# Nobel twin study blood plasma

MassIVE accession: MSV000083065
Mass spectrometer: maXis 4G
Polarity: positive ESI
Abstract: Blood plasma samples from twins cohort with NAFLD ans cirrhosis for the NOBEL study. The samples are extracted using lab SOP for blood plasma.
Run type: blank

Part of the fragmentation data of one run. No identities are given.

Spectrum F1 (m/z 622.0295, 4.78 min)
mz <- c(167.9393, 181.9632, 204.9745, 227.9269, 229.9192, 245.9377, 247.9376, 274.9306, 287.9473, 331.9546, 393.9669, 395.8606, 413.9809, 415.9748, 475.9943, 477.9978, 504.2686, 508.2290, 540.0085, 543.8081, 558.0060, 622.0287)
i <- c(4, 4, 4, 7, 4, 6, 3, 4, 5, 5, 12, 4, 5, 4, 6, 5, 4, 4, 18, 4, 6, 100)

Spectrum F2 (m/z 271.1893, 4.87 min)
mz <- c(93.0720, 113.9786, 125.9929, 141.9573, 179.0425, 181.8335, 181.9529, 183.0324, 183.9024, 193.9352, 211.1525, 213.0410, 215.0628, 229.0590, 229.9980, 247.9416, 248.7292, 256.1556, 271.1877)
i <- c(13, 15, 18, 9, 9, 13, 8, 11, 12, 10, 15, 13, 9, 12, 9, 10, 5, 11, 100)

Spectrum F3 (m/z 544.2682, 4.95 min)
mz <- c(174.9369, 248.9269, 253.0925, 261.1052, 320.9220, 321.9312, 348.9875, 354.8427, 480.4874, 498.4400, 498.4921, 498.9903, 507.4955, 507.9989, 511.0054, 516.3680, 519.0198, 520.0368, 526.2635, 527.0117, 541.2509, 544.2686)
i <- c(6, 7, 6, 5, 7, 8, 6, 7, 6, 6, 29, 8, 27, 7, 6, 6, 6, 5, 5, 7, 7, 100)

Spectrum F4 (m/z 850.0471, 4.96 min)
mz <- c(129.0517, 193.9966, 212.9161, 216.9480, 230.9302, 246.9206, 248.9171, 257.9462, 355.9532, 368.9879, 380.7469, 545.3026, 563.9714, 675.9684, 688.7441, 701.0219, 807.9506, 807.9987, 808.0699, 808.9867, 825.5453, 850.0521)
i <- c(7, 8, 10, 8, 10, 9, 11, 7, 9, 8, 7, 7, 8, 19, 7, 8, 26, 100, 9, 15, 8, 21)

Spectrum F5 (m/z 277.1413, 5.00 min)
mz <- c(98.9873, 121.0985, 144.8829, 152.0685, 155.0853, 180.9473, 181.9845, 185.0080, 219.1307, 221.1120, 223.0192, 235.0074, 235.0513, 242.0230, 254.0301, 254.0606, 257.9615, 261.9747, 273.1710, 277.1444)
i <- c(11, 8, 5, 11, 7, 10, 10, 11, 7, 10, 7, 10, 5, 10, 15, 11, 11, 10, 4, 100)

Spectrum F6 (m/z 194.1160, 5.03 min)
mz <- c(82.0633, 90.9454, 108.9027, 109.0961, 116.9307, 131.0015, 132.8885, 134.9395, 135.0412, 136.0744, 137.0035, 138.0664, 151.0977, 152.9725, 157.9770, 158.9967, 165.0159, 167.0263, 169.9517, 171.0215, 174.0664, 194.1148)
i <- c(8, 10, 13, 13, 11, 12, 9, 16, 37, 13, 12, 19, 9, 14, 10, 8, 8, 23, 13, 15, 18, 100)

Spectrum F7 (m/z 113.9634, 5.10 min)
mz <- c(96.0272, 102.8587, 108.0130, 113.9634)
i <- c(18, 10, 16, 100)

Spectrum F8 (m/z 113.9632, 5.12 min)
mz <- c(85.0752, 97.0650, 113.9633)
i <- c(9, 7, 100)

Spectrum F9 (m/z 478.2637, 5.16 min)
mz <- c(97.0635, 135.0797, 136.1213, 145.0640, 145.1079, 161.0742, 174.1400, 188.9941, 197.1123, 199.1476, 208.0553, 254.9258, 293.1805, 297.1639, 317.2212, 336.2385, 342.1766, 353.2436, 354.2734, 445.1509, 454.8412, 478.2667)
i <- c(7, 7, 7, 7, 7, 8, 7, 8, 7, 18, 10, 9, 9, 7, 7, 16, 7, 10, 7, 10, 7, 100)

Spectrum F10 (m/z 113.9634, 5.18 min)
mz <- c(100.9430, 113.9628)
i <- c(9, 100)

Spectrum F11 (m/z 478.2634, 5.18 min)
mz <- c(96.0897, 124.9960, 126.0231, 131.0021, 206.9339, 208.0764, 212.0279, 243.1814, 246.0903, 259.0662, 273.0964, 279.1557, 313.1175, 317.0269, 331.2280, 353.2504, 403.2041, 422.0564, 441.2108, 441.3909, 453.9941, 478.2628)
i <- c(15, 14, 17, 12, 11, 16, 15, 16, 14, 11, 12, 11, 12, 12, 17, 15, 13, 12, 15, 15, 11, 100)

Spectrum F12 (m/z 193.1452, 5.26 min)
mz <- c(80.9916, 82.0662, 82.9298, 83.0735, 84.0811, 128.9840, 135.0439, 138.1251, 138.9076, 140.0291, 147.9756, 149.9390, 151.1125, 152.9361, 161.0889, 173.9185, 174.9871, 175.9479, 181.0611, 181.0935, 189.0573, 193.1471)
i <- c(15, 67, 26, 100, 25, 24, 34, 47, 20, 30, 24, 28, 18, 26, 29, 19, 35, 15, 34, 26, 28, 21)

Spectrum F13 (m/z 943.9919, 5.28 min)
mz <- c(129.0521, 173.0195, 199.0721, 242.1911, 278.8757, 291.3367, 312.7992, 330.9484, 345.9291, 347.9909, 365.0163, 371.1985, 417.2132, 460.9768, 571.8903, 604.7170, 624.8328, 658.4227, 661.0347, 695.4932, 832.4109, 943.9890)
i <- c(10, 10, 11, 10, 11, 16, 10, 10, 10, 11, 13, 11, 10, 13, 10, 13, 10, 15, 13, 13, 10, 100)

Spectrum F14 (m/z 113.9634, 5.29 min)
mz <- c(90.9434, 96.0807, 113.9634)
i <- c(9, 10, 100)

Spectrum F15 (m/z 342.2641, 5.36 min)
mz <- c(83.0500, 85.0279, 97.0563, 130.0628, 143.1001, 149.0200, 157.0478, 180.0447, 200.1058, 240.2339, 254.2137, 258.9852, 267.0368, 267.1678, 283.1945, 291.1247, 304.3760, 306.0799, 312.9944, 323.1216, 329.9539, 342.2678)
i <- c(4, 29, 4, 4, 4, 3, 4, 3, 7, 23, 3, 4, 6, 3, 4, 4, 5, 4, 4, 4, 4, 100)

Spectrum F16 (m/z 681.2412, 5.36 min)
mz <- c(101.0232, 148.0742, 189.0641, 199.0973, 203.0768, 229.0976, 231.0720, 233.0918, 243.1118, 269.1228, 297.1254, 315.1375, 317.1078, 341.1166, 393.9780, 404.2109, 416.3867, 443.1451, 480.0760, 528.2208, 529.2176, 681.2358)
i <- c(14, 13, 15, 14, 16, 100, 31, 14, 27, 15, 20, 30, 14, 15, 13, 18, 17, 14, 13, 25, 14, 41)

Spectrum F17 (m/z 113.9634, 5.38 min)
mz <- c(90.9513, 113.9639)
i <- c(24, 100)

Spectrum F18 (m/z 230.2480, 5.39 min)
mz <- c(81.0366, 110.9886, 140.9830, 146.9939, 149.0835, 150.1693, 153.0520, 155.0947, 158.9255, 160.0258, 162.9636, 167.9492, 171.0996, 175.0310, 188.0145, 212.2413, 213.2518, 230.2490)
i <- c(5, 4, 2, 4, 3, 3, 3, 4, 4, 3, 3, 3, 6, 3, 4, 4, 3, 100)

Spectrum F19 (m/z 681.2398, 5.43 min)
mz <- c(112.0382, 116.0534, 169.0734, 187.0855, 188.0719, 203.0798, 229.0955, 231.0761, 243.1121, 244.1316, 267.1140, 271.1229, 299.1010, 299.1481, 315.1346, 317.1229, 349.1024, 359.1227, 423.2226, 528.2006, 649.8740, 681.2455)
i <- c(14, 13, 22, 33, 50, 24, 100, 17, 27, 16, 15, 12, 19, 12, 48, 23, 30, 13, 16, 25, 15, 36)

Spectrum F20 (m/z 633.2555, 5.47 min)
mz <- c(205.1001, 231.0875, 240.1283, 241.1332, 244.1136, 253.0975, 271.1034, 285.1274, 286.1211, 296.1181, 297.1378, 299.1408, 300.1459, 301.1248, 314.2107, 323.1447, 411.1528, 427.1564, 488.0302, 526.1771, 631.1485, 633.2535)
i <- c(10, 5, 5, 10, 7, 5, 7, 5, 10, 5, 6, 37, 11, 8, 6, 5, 11, 9, 6, 5, 5, 100)

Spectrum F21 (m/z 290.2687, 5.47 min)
mz <- c(87.8847, 88.0726, 90.9763, 118.0856, 153.0552, 166.1011, 191.0014, 212.2302, 214.9230, 220.9178, 225.0535, 227.9523, 228.8995, 242.2476, 247.0122, 247.2096, 250.8023, 288.2802, 290.2654)
i <- c(10, 10, 8, 7, 5, 7, 7, 5, 7, 7, 6, 4, 9, 42, 7, 9, 7, 8, 100)

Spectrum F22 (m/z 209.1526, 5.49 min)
mz <- c(134.8910, 151.1096, 151.9751, 160.0480, 173.0801, 179.1058, 180.0846, 193.1310, 196.0850, 209.1550)
i <- c(11, 11, 4, 6, 6, 21, 5, 6, 9, 100)

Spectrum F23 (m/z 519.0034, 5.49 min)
mz <- c(115.9642, 138.0695, 168.8600, 182.0891, 184.0708, 238.9528, 308.7720, 328.6779, 342.1748, 351.1729, 393.0469, 397.0738, 399.0697, 439.3419, 442.4744, 456.3116, 465.3849, 480.4777, 496.8214, 498.4539, 498.4979, 507.4967)
i <- c(12, 11, 13, 14, 21, 10, 10, 14, 11, 21, 11, 13, 14, 13, 10, 12, 12, 12, 12, 14, 12, 100)

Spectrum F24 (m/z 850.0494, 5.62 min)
mz <- c(129.1015, 136.0762, 175.9909, 187.9450, 233.1530, 245.9410, 249.1348, 319.9303, 341.8365, 415.2379, 496.3387, 510.7271, 519.9350, 535.0331, 637.9228, 656.0122, 668.7945, 675.9938, 744.8543, 808.0034, 808.9968, 850.0445)
i <- c(6, 6, 7, 6, 7, 10, 6, 6, 6, 5, 6, 6, 6, 6, 6, 6, 7, 7, 6, 100, 11, 8)

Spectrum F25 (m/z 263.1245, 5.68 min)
mz <- c(93.0702, 120.0756, 145.0639, 157.0329, 162.9365, 166.9433, 170.0228, 181.1199, 187.1116, 197.0383, 200.0256, 203.0394, 208.9340, 240.0525, 241.0505, 243.0180, 243.0902, 253.0079, 253.9901, 257.0883, 257.2465, 263.1275)
i <- c(10, 16, 10, 17, 10, 10, 15, 14, 9, 8, 10, 6, 8, 10, 10, 5, 15, 9, 4, 11, 14, 100)

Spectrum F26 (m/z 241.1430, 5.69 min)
mz <- c(87.0793, 121.9866, 135.1223, 136.1208, 142.9048, 145.1188, 155.0660, 159.9692, 160.9904, 163.1121, 177.9924, 181.1250, 181.1888, 182.1248, 185.9823, 195.9734, 212.0490, 218.9961, 223.1426, 235.0864, 237.2474, 241.1434)
i <- c(34, 12, 12, 10, 13, 11, 16, 8, 10, 13, 15, 100, 14, 21, 7, 7, 10, 7, 9, 13, 6, 10)

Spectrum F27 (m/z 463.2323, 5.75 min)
mz <- c(103.0390, 141.0192, 149.0618, 159.0281, 175.0736, 191.1017, 203.1048, 205.1210, 217.1236, 232.1411, 245.1571, 285.1900, 287.2022, 288.2007, 339.8324, 367.1422, 377.9866, 393.1425, 393.9389, 419.0458, 447.2411, 463.2345)
i <- c(24, 73, 17, 47, 18, 75, 18, 63, 67, 34, 28, 22, 100, 31, 18, 18, 19, 24, 18, 18, 18, 60)

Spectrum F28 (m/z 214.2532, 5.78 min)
mz <- c(93.0681, 99.1184, 109.1017, 125.9833, 131.9319, 132.8876, 136.0479, 136.9074, 137.0966, 139.0725, 139.1457, 149.1320, 149.9408, 172.9596, 174.9915, 181.0181, 181.1228, 185.0227, 211.0118, 214.2541)
i <- c(7, 12, 9, 14, 8, 11, 16, 7, 9, 7, 8, 10, 15, 15, 14, 8, 10, 10, 8, 100)

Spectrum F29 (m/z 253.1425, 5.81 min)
mz <- c(97.0700, 99.0049, 119.0871, 133.0605, 141.0906, 155.0301, 183.0037, 187.9351, 191.0028, 191.1712, 206.2001, 208.8579, 210.1207, 211.9822, 212.2394, 218.0973, 225.1499, 226.1572, 237.2200, 242.7349, 244.0595, 253.1453)
i <- c(12, 12, 8, 9, 9, 10, 14, 11, 12, 12, 17, 8, 7, 14, 9, 11, 100, 8, 12, 15, 9, 55)

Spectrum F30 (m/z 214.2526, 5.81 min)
mz <- c(84.9588, 125.0975, 126.9923, 131.9285, 133.1049, 133.9683, 149.9411, 155.0078, 157.0242, 167.9489, 168.0708, 174.9907, 175.0391, 183.0677, 191.9685, 193.0030, 195.0196, 197.0502, 205.0267, 214.2541)
i <- c(8, 10, 8, 31, 8, 10, 11, 12, 4, 11, 11, 9, 6, 8, 6, 9, 5, 10, 13, 100)
